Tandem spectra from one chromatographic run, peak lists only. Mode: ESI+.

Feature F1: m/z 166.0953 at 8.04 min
80.9485 42
85.0405 58
85.0775 46
124.0886 335
125.0755 80
126.0691 40
127.0534 66
143.9993 42
148.0888 52
151.0111 48
166.0981 999

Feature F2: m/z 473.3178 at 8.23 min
117.9131 51
184.8891 44
235.8943 44
245.1702 42
247.1664 42
249.0673 411
250.0758 172
305.1318 400
306.1342 151
307.1295 42
313.2759 42
337.1126 42
361.1941 999
362.1949 119
380.3091 48
385.7448 42
413.0100 42
417.1785 48
417.2567 627
418.2666 149
419.2392 62
449.1042 50
451.1156 51
471.3340 154
473.3130 531

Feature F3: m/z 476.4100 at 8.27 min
169.0352 96
184.0708 53
218.9335 73
242.8509 40
249.0674 65
252.8654 78
265.1715 63
295.1399 58
300.8222 43
305.1182 43
306.1271 40
306.7886 53
311.0138 40
314.2834 45
362.2263 70
363.2039 63
404.7588 63
417.2448 103
458.1270 40
473.3080 78
474.2236 50
476.4087 999

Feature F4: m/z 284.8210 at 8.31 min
84.0806 790
143.0700 836
165.1641 465
173.9988 441
198.0848 441
217.0759 465
242.1257 581
242.2722 488
244.8876 418
261.8412 674
261.8852 604
279.9070 929
283.2762 999
284.8195 650

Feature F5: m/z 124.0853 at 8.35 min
83.0621 15
84.0466 16
115.9603 14
124.0879 999

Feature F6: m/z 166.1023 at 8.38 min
124.0265 93
124.0865 999
126.0674 47
148.0883 104
151.0131 58

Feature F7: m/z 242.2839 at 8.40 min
85.1029 47
184.8899 76
188.0748 53
242.2871 999

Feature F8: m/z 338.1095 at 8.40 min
87.0419 171
111.0671 148
153.1252 88
169.0311 236
172.0954 139
218.8899 92
219.0904 130
223.1953 79
242.8471 102
258.0947 83
270.2331 102
272.8810 106
273.0030 125
279.1385 148
308.9126 130
321.3210 120
338.1094 999

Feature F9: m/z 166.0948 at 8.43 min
84.0440 114
107.0586 48
123.0961 83
124.0881 999
125.0702 159
149.0759 86

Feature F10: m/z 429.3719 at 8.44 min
117.0715 67
133.0703 121
137.1302 89
143.0829 61
144.0929 86
160.0185 109
166.0492 51
171.1166 118
177.1319 51
184.1439 83
185.1385 64
187.1516 93
189.1338 131
190.0582 86
192.1835 80
199.1417 51
211.1559 83
216.1845 89
226.9543 102
242.8432 54
243.1651 112
244.8543 77
262.8273 70
316.2781 83
319.2939 96
346.7865 61
352.3552 57
355.2952 128
386.8888 54
396.2251 57
409.3904 61
410.2539 67
426.2303 54
427.2097 89
427.3044 214
429.3676 999

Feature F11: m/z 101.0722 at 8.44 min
78.0564 56
98.0066 154
99.0074 73
101.0710 999

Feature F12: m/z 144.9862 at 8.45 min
104.0498 51
117.9776 60
121.9670 999
122.9739 61
131.9616 136

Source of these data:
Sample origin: Homo sapiens
MS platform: impact
Clinical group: healthy
Method: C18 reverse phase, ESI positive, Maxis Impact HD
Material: feces
Extract: ethanol-water (9:1)
Time: day 2
Study: Malawi Legume Study
Keywords: Stool, metabolomics
Accession: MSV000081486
